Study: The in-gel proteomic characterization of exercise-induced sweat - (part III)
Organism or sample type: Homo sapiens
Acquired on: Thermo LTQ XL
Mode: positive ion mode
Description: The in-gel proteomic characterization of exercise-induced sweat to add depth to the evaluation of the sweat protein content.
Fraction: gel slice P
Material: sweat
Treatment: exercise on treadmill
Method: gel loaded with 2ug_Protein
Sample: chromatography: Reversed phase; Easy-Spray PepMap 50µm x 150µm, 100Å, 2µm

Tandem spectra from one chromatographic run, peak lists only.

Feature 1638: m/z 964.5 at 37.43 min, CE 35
389.3   58; 488.3   38; 670.3   100; 688.4   50; 785.3   54; 802.4   50; 872.5   59; 889.5   61; 946.5   99; 947.5   65

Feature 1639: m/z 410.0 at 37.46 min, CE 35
184.0   17; 186.0   34; 200.0   25; 232.0   94; 264.0   27; 265.0   43; 266.1   100; 350.0   70; 391.1   13; 392.0   17

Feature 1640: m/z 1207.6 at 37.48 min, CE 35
1004.2   5; 1075.5   5; 1171.7   9; 1172.8   9; 1188.3   4; 1189.6   100; 1190.7   26

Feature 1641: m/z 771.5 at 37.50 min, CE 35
413.1   68; 458.4   45; 498.4   32; 512.3   74; 526.4   86; 604.5   100; 605.2   31; 625.3   35; 640.2   28; 753.0   23

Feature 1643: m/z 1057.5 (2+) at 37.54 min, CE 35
889.5   11; 893.4   5; 907.5   94; 939.0   5; 1005.0   5; 1040.3   7; 1189.6   21; 1190.7   14; 1207.6   100; 1695.0   9

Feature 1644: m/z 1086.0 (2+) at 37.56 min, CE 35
893.3   5; 946.5   6; 964.5   100; 1048.7   8; 1068.0   10; 1068.8   11; 1189.6   21; 1190.6   15; 1207.5   96; 1694.8   11

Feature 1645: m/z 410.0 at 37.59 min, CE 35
184.0   17; 186.1   32; 200.0   28; 232.0   95; 264.0   29; 265.0   36; 266.0   100; 350.0   70; 391.1   12; 392.1   14

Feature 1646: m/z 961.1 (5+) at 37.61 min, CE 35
903.4   24; 1144.2   9; 1148.6   12; 1204.2   100; 1237.1   4; 1304.0   4

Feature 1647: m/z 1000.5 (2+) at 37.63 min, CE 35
417.4   54; 530.4   47; 844.6   57; 958.6   100; 983.1   93; 983.9   58; 1415.8   36; 1583.8   49; 1809.0   48; 1825.8   72

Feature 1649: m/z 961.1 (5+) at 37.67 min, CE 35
903.4   21; 1144.2   7; 1148.6   12; 1204.1   100; 1266.1   5; 1304.1   5

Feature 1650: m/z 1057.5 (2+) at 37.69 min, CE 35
889.5   9; 890.5   7; 907.5   88; 939.0   8; 1039.4   12; 1040.2   10; 1189.5   22; 1190.5   12; 1207.6   100; 1694.9   13

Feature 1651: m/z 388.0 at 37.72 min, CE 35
210.0   100; 328.0   8; 369.4   24; 370.2   36; 371.1   4

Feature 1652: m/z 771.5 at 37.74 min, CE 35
359.3   34; 413.4   71; 458.4   53; 498.2   31; 508.3   40; 512.2   71; 526.2   100; 580.4   36; 604.5   89; 625.3   51

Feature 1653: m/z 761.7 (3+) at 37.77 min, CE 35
597.0   34; 606.1   36; 653.6   43; 750.4   94; 961.6   86; 1013.3   29; 1060.6   34; 1061.4   29; 1069.8   100; 1074.6   24

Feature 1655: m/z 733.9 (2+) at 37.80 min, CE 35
575.4   19; 579.4   17; 609.9   12; 618.9   21; 650.6   14; 654.4   26; 659.5   57; 668.4   100; 921.6   14; 1034.7   15

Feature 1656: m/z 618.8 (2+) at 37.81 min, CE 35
505.2   100; 518.0   23; 554.8   23; 561.6   20; 579.3   24; 600.1   24; 601.0   37; 604.9   21; 609.9   78; 872.5   28

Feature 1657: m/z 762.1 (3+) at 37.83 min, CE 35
653.5   31; 662.4   30; 744.3   38; 750.5   78; 961.6   72; 1004.3   29; 1060.6   48; 1069.3   29; 1069.9   100; 1074.6   27

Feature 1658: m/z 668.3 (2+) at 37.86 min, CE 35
575.4   70; 579.4   29; 610.0   28; 618.9   33; 645.7   33; 650.5   100; 654.5   60; 659.5   51; 707.4   26; 921.6   34

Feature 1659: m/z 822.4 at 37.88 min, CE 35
579.4   10; 804.5   100

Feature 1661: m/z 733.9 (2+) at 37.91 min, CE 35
575.4   16; 579.4   17; 610.0   11; 618.9   16; 645.6   12; 650.7   13; 654.5   24; 659.5   52; 668.5   100; 1034.7   15

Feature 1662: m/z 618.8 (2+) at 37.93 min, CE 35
504.0   29; 505.3   76; 566.3   32; 579.4   35; 595.9   39; 600.2   42; 601.0   48; 609.4   32; 610.0   100; 909.6   28

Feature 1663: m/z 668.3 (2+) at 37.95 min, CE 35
554.4   32; 575.4   73; 579.5   45; 609.9   32; 618.9   37; 645.6   34; 650.6   100; 654.5   58; 659.6   57; 921.5   35

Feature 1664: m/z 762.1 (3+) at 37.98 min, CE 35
605.7   41; 653.4   38; 730.3   60; 744.4   44; 750.0   59; 750.7   81; 961.6   62; 1003.9   28; 1060.4   37; 1069.8   100

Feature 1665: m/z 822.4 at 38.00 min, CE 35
579.3   12; 804.4   100

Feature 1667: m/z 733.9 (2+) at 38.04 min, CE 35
575.4   14; 579.3   16; 609.9   12; 618.9   18; 645.6   12; 654.5   26; 659.4   52; 668.5   100; 921.6   13; 1034.6   15

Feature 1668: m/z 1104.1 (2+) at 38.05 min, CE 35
1039.0   44; 1039.8   32; 1047.3   23; 1047.9   71; 1054.9   49; 1082.0   45; 1086.6   74; 1087.4   100; 1090.1   30; 1090.8   20

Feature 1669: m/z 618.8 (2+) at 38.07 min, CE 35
504.8   15; 505.5   34; 560.4   19; 562.4   22; 566.3   26; 579.3   28; 600.9   33; 605.0   25; 609.9   100; 872.6   16

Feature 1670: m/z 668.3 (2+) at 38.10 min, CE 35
554.4   44; 575.4   58; 579.4   31; 618.9   42; 645.6   32; 650.6   100; 654.4   58; 659.5   61; 822.5   29; 921.6   36

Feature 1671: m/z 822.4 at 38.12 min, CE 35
579.3   11; 804.5   100

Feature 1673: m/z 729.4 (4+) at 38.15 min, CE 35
610.7   41; 684.1   90; 711.3   100; 748.0   55; 812.8   36; 878.5   42; 889.6   60; 898.1   68; 954.1   37; 962.5   41
